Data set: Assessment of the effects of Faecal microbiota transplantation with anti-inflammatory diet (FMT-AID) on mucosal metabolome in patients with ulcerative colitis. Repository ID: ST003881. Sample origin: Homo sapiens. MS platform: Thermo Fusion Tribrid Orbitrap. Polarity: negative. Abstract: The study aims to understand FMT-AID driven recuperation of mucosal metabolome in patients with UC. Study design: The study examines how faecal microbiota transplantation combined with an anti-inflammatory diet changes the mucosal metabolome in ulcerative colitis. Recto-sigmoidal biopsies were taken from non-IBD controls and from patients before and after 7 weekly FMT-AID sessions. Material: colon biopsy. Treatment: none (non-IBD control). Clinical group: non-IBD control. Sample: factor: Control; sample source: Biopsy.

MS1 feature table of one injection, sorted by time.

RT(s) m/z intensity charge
557 251.1290 1.0e5 -
557 319.1166 9.3e4 -
557 399.2031 8.7e4 1
557 227.1290 8.5e4 1
557 289.1060 5.6e4 -
557 221.1184 3.7e4 -
557 315.1354 2.9e4 -
557 435.2008 2.0e4 -
559 390.2503 2.3e5 -
559 431.2293 4.6e4 -
559 233.1548 4.1e4 -
559 317.1010 3.8e4 -
559 112.9876 3.3e4 -
559 144.9432 2.3e4 -
559 430.2276 2.3e4 -
559 438.2196 1.7e4 -
561 286.2028 2.7e5 -
561 253.1447 2.4e5 1
561 411.2395 1.3e5 1
561 660.1693 6.9e4 1
561 407.2084 5.0e4 -
561 207.0513 3.8e4 -
561 279.1239 2.8e4 -
563 383.2446 2.8e5 1
563 239.0927 2.2e5 -
563 409.2241 1.5e5 -
563 451.2322 1.5e5 1
563 321.1324 1.4e5 -
563 179.1077 1.1e5 -
563 451.1436 9.7e4 -
563 177.0921 6.4e4 -
563 193.0355 2.6e4 -
563 195.1027 2.1e4 -
563 155.1077 1.8e4 -
564 387.1953 2.5e5 1
564 397.2216 1.7e5 1
564 209.0821 1.4e5 -
564 233.1186 1.3e5 1
564 327.2183 1.1e5 1
564 409.1773 1.1e5 -
564 414.2145 9.6e4 -
564 335.2235 9.0e4 -
564 437.2165 8.3e4 -
564 487.1937 6.4e4 -
564 189.1286 6.1e4 -
564 271.2072 5.7e4 -
564 499.1496 5.5e4 -
564 463.2325 5.3e4 -
564 271.1555 3.7e4 -
564 238.0724 2.9e4 -
564 395.2058 1.8e4 -
566 157.0118 2.8e5 -
566 229.1448 2.3e5 -
566 173.1184 1.5e5 -
566 241.1060 1.2e5 -
566 453.2869 1.1e5 -
566 389.2109 4.3e4 -
566 317.2127 4.2e4 -
566 197.0432 3.2e4 -
566 297.0476 2.9e4 -
566 301.2025 2.5e4 -
568 248.9607 2.1e5 -
568 136.9098 2.1e5 -
568 173.8943 1.7e5 -
568 267.1145 1.4e5 -
568 182.8967 1.2e5 -
568 393.2292 1.0e5 1
568 267.1607 9.5e4 -
568 141.8681 9.0e4 -
568 174.8649 8.1e4 -
568 122.8941 7.5e4 -
568 138.9068 6.9e4 -
568 355.2498 5.2e4 -
568 143.8651 4.9e4 -
568 159.8787 3.9e4 -
568 239.0599 3.4e4 -
568 330.1752 3.2e4 -
568 451.2456 3.2e4 -
568 329.1977 3.1e4 -
568 353.1979 2.6e4 -
568 226.9882 2.3e4 -
569 158.8467 1.8e5 -
569 124.0073 1.4e5 -
569 152.0023 1.3e5 -
569 229.0453 1.0e5 -
569 132.8677 9.3e4 -
569 166.8332 9.0e4 -
569 187.8610 8.5e4 -
569 175.8914 8.4e4 -
569 459.2624 6.8e4 -
569 326.9040 6.3e4 -
569 394.8913 5.9e4 -
569 509.3006 5.4e4 -
569 130.8751 4.4e4 -
569 375.2185 2.9e4 -
569 134.8659 2.8e4 -
569 362.9415 2.4e4 -
569 136.8631 2.3e4 -
571 193.9918 2.0e5 -
571 187.1340 1.8e5 -
571 252.0880 1.3e5 -
571 191.1077 9.7e4 -
571 488.2387 8.8e4 1
571 492.1817 8.0e4 -
571 269.1399 7.4e4 -
571 255.1215 7.3e4 -
571 143.1077 6.2e4 -
571 504.2029 3.7e4 -
571 195.9130 3.2e4 -
571 197.9100 2.7e4 -
571 307.1554 2.3e4 -
571 279.0392 1.7e4 -
573 367.0212 2.0e5 -
573 331.1920 8.0e4 -
573 231.0641 4.8e4 -
573 315.1818 3.7e4 -
573 163.0763 3.6e4 -
573 194.9058 1.7e4 -
575 668.4297 3.1e5 1
575 255.0796 1.3e5 -
575 211.1340 7.2e4 -
575 201.8020 4.0e4 -
575 311.1507 3.1e4 -
576 220.1469 2.6e5 -
576 199.8050 2.4e5 -
576 307.1167 2.3e5 -
576 195.1390 2.1e5 -
576 210.0772 2.0e5 -
576 377.1588 1.8e5 -
576 356.1721 1.4e5 -
576 393.1017 1.1e5 -
576 377.2339 1.0e5 1
576 189.8581 5.5e4 -
576 134.8648 5.5e4 -
576 407.1694 5.0e4 -
576 205.8397 4.8e4 -
576 207.8368 4.4e4 -
576 394.1490 3.5e4 -
576 209.1547 3.4e4 -
576 337.1664 3.0e4 -
576 345.1480 2.9e4 -
576 473.2392 2.8e4 -
576 233.8612 2.5e4 -
576 445.2217 2.4e4 -
576 287.1870 2.3e4 -
576 191.8604 2.2e4 -
576 193.8156 2.1e4 -
576 193.8575 2.0e4 -
576 201.8892 1.8e4 -
578 280.0830 3.1e5 -
578 315.1969 2.3e5 -
578 401.1952 1.9e5 -
578 448.3076 1.4e5 1
578 233.1184 1.1e5 -
578 255.8223 6.9e4 -
578 369.1844 6.0e4 -
578 257.8194 5.9e4 -
578 163.8973 5.9e4 -
578 325.2022 5.9e4 -
578 119.9074 5.5e4 -
578 269.8381 4.4e4 -
578 171.9468 4.2e4 -
578 271.8351 3.6e4 -
578 299.1868 3.1e4 -
578 211.0361 2.7e4 -
578 197.9632 2.2e4 -
578 259.8165 2.2e4 -
578 338.2343 2.2e4 -
578 165.8943 1.9e4 -
580 589.3043 1.7e5 1
580 473.2525 1.1e5 -
580 153.8685 9.9e4 -
580 155.8655 6.0e4 -
580 347.0349 2.1e4 -
580 217.1446 2.0e4 -
580 251.1655 1.8e4 -
580 379.2110 1.7e4 -
582 331.2495 2.9e5 -
582 343.0729 2.1e5 1
582 613.3020 2.0e5 -
582 129.9757 1.9e5 -
582 399.2031 1.2e5 -
582 447.2372 9.5e4 -
582 393.2290 9.3e4 -
582 265.1426 8.5e4 -
582 397.2602 6.9e4 1
582 174.0019 6.3e4 -
582 411.2761 5.7e4 -
582 593.3362 4.6e4 -
582 442.2455 2.7e4 -
582 403.2108 2.4e4 -
582 118.0296 1.8e4 -
583 227.1654 2.8e5 -
583 449.1744 2.8e5 -
583 270.2078 2.6e5 -
583 224.0930 2.2e5 -
583 362.2918 1.5e5 -
583 255.1604 1.2e5 -
583 381.2653 1.2e5 -
583 255.1215 1.1e5 -
583 534.3575 7.6e4 1
583 272.1118 7.2e4 -
583 256.0288 4.8e4 -
583 215.1289 4.8e4 -
583 397.1874 4.2e4 -
583 119.9468 4.1e4 -
583 259.1918 3.3e4 -
583 295.1555 2.6e4 -
585 229.1811 9.9e4 -
585 321.0632 8.3e4 -
585 453.2867 8.2e4 -
585 236.0930 4.6e4 -
585 357.2652 4.3e4 -
585 235.1341 4.3e4 -
585 135.0311 3.4e4 -
585 282.0988 3.2e4 -
585 299.1491 3.0e4 -
585 305.1764 2.7e4 -
585 247.1706 2.3e4 -
585 568.3630 1.7e4 -
587 231.1603 1.5e5 -
589 249.1499 3.0e5 -
589 431.1853 9.4e4 -
589 239.0675 8.4e4 -
589 581.2419 4.6e4 -
590 213.1497 2.3e5 -
590 215.1653 1.7e5 -
590 164.0716 9.2e4 -
590 237.1497 6.9e4 -
590 287.2232 5.5e4 -
590 104.9538 3.9e4 -
590 359.2231 3.7e4 -
590 281.1383 2.6e4 -
592 522.1922 1.5e5 -
592 241.1811 9.8e4 -
592 221.9469 5.2e4 -
592 269.1762 3.3e4 -
592 253.1812 1.8e4 -
594 257.1761 2.9e5 -
594 335.2233 1.8e5 1
594 480.3103 1.5e5 1
594 222.0772 1.5e5 -
594 315.1969 1.0e5 -
594 325.2021 6.8e4 -
594 179.0713 6.3e4 -
594 311.1862 5.3e4 -
594 401.1951 5.0e4 -
594 303.2333 4.6e4 -
594 351.1818 4.6e4 -
594 221.9868 3.7e4 -
594 532.2900 3.2e4 -
594 281.1761 3.1e4 -
594 279.1601 2.6e4 -
594 239.0775 2.3e4 -
594 121.9045 2.0e4 -
596 311.2231 3.1e5 1
596 313.0788 1.7e5 -
596 437.2915 1.5e5 -
596 102.9567 1.4e5 -
596 234.1136 1.1e5 -
596 173.9261 9.8e4 -
596 129.9363 9.0e4 -
596 361.2398 6.3e4 -
596 241.1447 4.3e4 -
596 238.9318 2.7e4 -
596 389.0689 2.2e4 -
596 379.2110 2.1e4 -
597 243.1967 2.7e5 1
597 444.3338 1.2e5 -
597 255.2331 1.0e5 -
597 130.0873 6.6e4 -
597 144.1029 4.4e4 -
597 301.2387 3.4e4 -
597 188.0928 3.4e4 -
597 343.2130 2.8e4 -
597 345.0192 2.4e4 -
597 209.0668 1.9e4 -
597 411.0607 1.9e4 -
599 334.0913 1.9e5 -
599 201.1496 9.0e4 -
599 485.2554 5.4e4 -
599 238.0722 2.3e4 -
601 413.1564 1.4e5 -
601 339.1669 1.1e5 -
601 377.1068 8.3e4 -
601 278.0825 5.7e4 -
601 539.3421 2.1e4 -
602 215.1653 3.0e5 -
602 313.2388 3.0e5 1
602 281.2488 7.4e4 -
602 470.3495 6.2e4 -
602 544.3782 4.0e4 1
602 380.2812 3.4e4 -
602 209.0949 2.3e4 -
602 381.2265 2.0e4 -
604 347.1845 2.5e5 -
604 239.1654 2.3e5 -
604 275.1656 2.3e5 -
604 255.1968 1.4e5 -
604 491.2772 1.3e5 -
604 264.0881 1.0e5 -
604 140.9860 5.3e4 -
604 493.2251 4.5e4 -
604 363.2547 2.7e4 -
604 506.3624 1.8e4 -
604 226.9881 1.7e4 -
606 271.1918 1.4e5 -
606 283.1918 1.1e5 -
606 365.2702 8.5e4 -
606 402.3596 8.4e4 1
606 477.3230 4.3e4 -
606 295.1917 2.8e4 -
606 101.9413 2.6e4 -
606 307.1915 2.5e4 -
606 159.9468 1.9e4 -
608 265.0834 2.4e5 -
608 257.2125 1.2e5 -
608 483.3335 1.1e5 1
608 247.1705 1.1e5 -
608 337.2390 6.8e4 -
608 341.2338 3.5e4 -
608 322.1664 3.3e4 -
608 341.2701 2.0e4 -
609 543.2561 1.5e5 1
609 465.2400 1.2e5 -
609 267.1970 1.2e5 -
609 222.0053 8.3e4 -
609 816.5741 7.3e4 -
609 389.2376 5.7e4 -
609 347.1998 1.9e4 -
611 277.1449 2.8e5 1
611 221.1548 2.2e5 -
611 265.1813 3.1e4 -
611 388.1562 2.9e4 -
611 191.9187 2.5e4 -
611 377.2107 2.5e4 -
613 315.1970 2.2e5 1
613 160.8420 1.2e5 -
613 162.8390 1.1e5 -
613 441.2502 8.3e4 1
613 361.2003 6.2e4 -
613 239.0675 5.9e4 -
613 516.2953 4.9e4 -
613 291.1969 3.8e4 -
613 345.1324 2.0e4 -
613 88.0403 1.7e4 -
615 483.2431 5.7e4 -
615 467.2482 4.8e4 1
615 462.3000 4.3e4 -
615 383.2423 2.9e4 -
615 306.9195 2.7e4 -
615 481.2644 2.4e4 -
615 548.2466 2.3e4 -
615 479.2480 2.2e4 -
615 427.2170 1.9e4 -
616 453.2325 2.2e5 -
616 472.2463 1.9e5 -
616 455.2481 1.7e5 -
616 305.2126 7.8e4 -
616 599.3215 7.5e4 1
616 535.3110 7.4e4 1
616 385.2002 5.9e4 -
616 357.2805 4.8e4 1
616 619.2901 4.8e4 1
616 515.3056 4.6e4 -
616 597.3057 4.5e4 -
616 380.2215 4.4e4 -
616 328.9041 4.3e4 -
616 833.5207 4.2e4 1
616 499.3111 4.1e4 -
616 493.2945 4.0e4 -
616 528.2646 3.4e4 -
616 473.2387 3.0e4 -
616 253.0832 2.6e4 -
616 861.5519 2.5e4 1
616 857.5205 2.4e4 1
616 162.0196 2.4e4 -
616 482.3036 2.4e4 -
616 329.2702 2.0e4 -
616 370.2791 1.9e4 -
616 859.5368 1.7e4 -
616 330.8997 1.7e4 -
618 285.2075 2.5e5 -
618 165.0408 2.5e5 -
618 316.9483 1.2e5 -
618 309.2076 1.1e5 1
618 788.5466 6.7e4 -
618 467.2787 5.7e4 1
618 447.2761 5.2e4 -
618 146.9232 5.2e4 -
618 384.9361 4.2e4 -
618 260.9166 3.8e4 -
618 208.9215 3.7e4 -
618 537.3272 3.7e4 -
618 497.3493 3.4e4 -
618 452.9236 3.0e4 -
618 396.8917 2.6e4 -
618 497.2591 2.5e4 -
618 310.9316 2.2e4 -
618 353.2011 2.0e4 -
